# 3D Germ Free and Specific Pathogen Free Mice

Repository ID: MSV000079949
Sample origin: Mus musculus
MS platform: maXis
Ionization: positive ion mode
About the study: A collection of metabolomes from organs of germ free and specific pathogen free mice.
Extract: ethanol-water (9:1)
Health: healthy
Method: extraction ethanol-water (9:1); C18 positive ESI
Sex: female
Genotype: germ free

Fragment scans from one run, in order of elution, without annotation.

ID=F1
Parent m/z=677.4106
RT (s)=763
              Peak                m/e  RelativeIntensity
--------------------------------------------------------
                 1            677.406                100
                 2            675.530                 36
                 3            659.691                 12
                 4            635.452                 12
                 5            552.344                 13
                 6            495.273                 19
                 7            459.409                 14
                 8            426.424                 12
                 9            415.315                 14
                10            371.167                 22
                11            301.061                 12
                12            276.888                 13
                13            275.154                 13
                14            216.921                 27
                15            206.893                 11
                16            192.040                 15
                17            148.986                 15
                18            118.087                 13

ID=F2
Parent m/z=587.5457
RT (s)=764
              Peak                m/e  RelativeIntensity
--------------------------------------------------------
                 1            587.547                100
                 2            585.591                 14
                 3            565.926                 14
                 4            565.368                 15
                 5            429.284                 14
                 6            364.232                 14
                 7            322.067                 14
                 8            318.994                 13
                 9            228.931                 21
                10            219.169                 13
                11            216.930                 14
                12            184.887                 12
                13            180.009                 14
                14            176.067                 14
                15            175.030                 12
                16            160.021                 13
                17            133.092                 13
                18            101.073                 15

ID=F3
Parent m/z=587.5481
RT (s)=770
              Peak                m/e  RelativeIntensity
--------------------------------------------------------
                 1            587.545                100
                 2            585.545                 17
                 3            585.471                 31
                 4            585.413                 11
                 5            584.384                 13
                 6            584.279                 12
                 7            553.361                 12
                 8            505.780                 13
                 9            420.984                 14
                10            419.221                 11
                11            242.929                 12
                12            226.953                 15
                13            220.971                 12
                14            213.134                 13
                15            206.896                 13
                16            158.967                 13
                17            151.111                 13
                18            124.086                 20

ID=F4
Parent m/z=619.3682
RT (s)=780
              Peak                m/e  RelativeIntensity
--------------------------------------------------------
                 1            619.369                100
                 2            617.477                 34
                 3            616.460                 11
                 4            577.327                 12
                 5            573.364                 15
                 6            537.400                 13
                 7            505.402                 11
                 8            465.521                 13
                 9            429.266                 12
                10            370.953                 12
                11            331.208                 12
                12            298.978                 12
                13            287.167                 12
                14            280.143                 15
                15            240.957                 12
                16            216.924                 17
                17            135.003                 14
                18            115.082                 12

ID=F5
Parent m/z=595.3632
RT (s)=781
              Peak                m/e  RelativeIntensity
--------------------------------------------------------
                 1            595.371                 16
                 2            593.573                 16
                 3            593.273                 13
                 4            563.402                 13
                 5            538.398                 63
                 6            537.395                100
                 7            493.934                 15
                 8            389.162                 13
                 9            385.781                 14
                10            367.169                 15
                11            313.289                 13
                12            245.954                 13
                13            239.146                 14
                14            216.939                 13
                15            181.100                 13
                16            161.092                 13
                17            160.032                 14
                18             80.048                 14

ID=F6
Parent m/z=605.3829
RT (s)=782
              Peak                m/e  RelativeIntensity
--------------------------------------------------------
                 1            605.387                  9
                 2            603.869                  9
                 3            603.409                 38
                 4            539.394                 13
                 5            538.454                 12
                 6            538.398                 44
                 7            537.395                100
                 8            496.392                  9
                 9            491.339                  8
                10            400.988                  8
                11            373.226                  9
                12            369.159                 11
                13            351.247                 10
                14            332.787                  9
                15            287.075                 10
                16            267.128                 10
                17            243.292                 10
                18            239.161                  9

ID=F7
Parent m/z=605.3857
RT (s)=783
              Peak                m/e  RelativeIntensity
--------------------------------------------------------
                 1            603.406                 23
                 2            601.415                  6
                 3            585.589                  8
                 4            545.312                  6
                 5            539.399                  8
                 6            538.400                 50
                 7            537.629                  7
                 8            537.466                  7
                 9            537.397                100
                10            537.086                  8
                11            536.459                  7
                12            478.335                  6
                13            476.329                 10
                14            267.008                  8
                15            242.292                  7
                16            212.175                  7
                17            143.017                  7
                18             80.946                  6

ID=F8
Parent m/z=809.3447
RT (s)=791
              Peak                m/e  RelativeIntensity
--------------------------------------------------------
                 1            806.631                 12
                 2            806.575                 10
                 3            554.405                 16
                 4            537.398                 28
                 5            483.259                 12
                 6            477.187                 13
                 7            437.890                 12
                 8            423.243                 11
                 9            336.926                 21
                10            294.946                 10
                11            279.194                 12
                12            226.953                100
                13            184.075                 93
                14            177.037                 12
                15            161.021                 13
                16            158.964                 14
                17            137.182                 10
                18            116.914                 10

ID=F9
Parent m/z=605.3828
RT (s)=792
              Peak                m/e  RelativeIntensity
--------------------------------------------------------
                 1            603.407                 12
                 2            539.453                  5
                 3            539.388                 14
                 4            538.398                 28
                 5            537.395                100
                 6            468.219                  5
                 7            426.119                  4
                 8            404.920                  5
                 9            385.046                  7
                10            372.170                  5
                11            369.219                  7
                12            355.072                  5
                13            319.213                  7
                14            268.859                  5
                15            205.069                  5
                16            200.952                  7
                17             87.050                  8
                18             50.061                  5

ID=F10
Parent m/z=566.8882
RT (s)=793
              Peak                m/e  RelativeIntensity
--------------------------------------------------------
                 1            564.602                  7
                 2            522.969                  6
                 3            501.212                  6
                 4            477.234                  7
                 5            431.932                  7
                 6            362.928                  7
                 7            360.992                  7
                 8            320.894                  6
                 9            310.338                  6
                10            294.937                 12
                11            284.299                  7
                12            226.952                100
                13            223.914                  7
                14            176.976                  7
                15            158.965                 52
                16            140.072                  7
                17             96.975                  8
                18             90.979                 13

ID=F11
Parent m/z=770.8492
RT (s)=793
              Peak                m/e  RelativeIntensity
--------------------------------------------------------
                 1            725.513                  8
                 2            626.531                 18
                 3            430.911                 42
                 4            406.926                  9
                 5            385.959                  9
                 6            362.925                 36
                 7            352.926                  9
                 8            336.930                  8
                 9            294.958                  8
                10            226.952                100
                11            214.916                  9
                12            211.058                 10
                13            184.075                 28
                14            164.006                 14
                15            158.964                 13
                16            147.120                  9
                17             90.979                  8
                18             81.073                  9
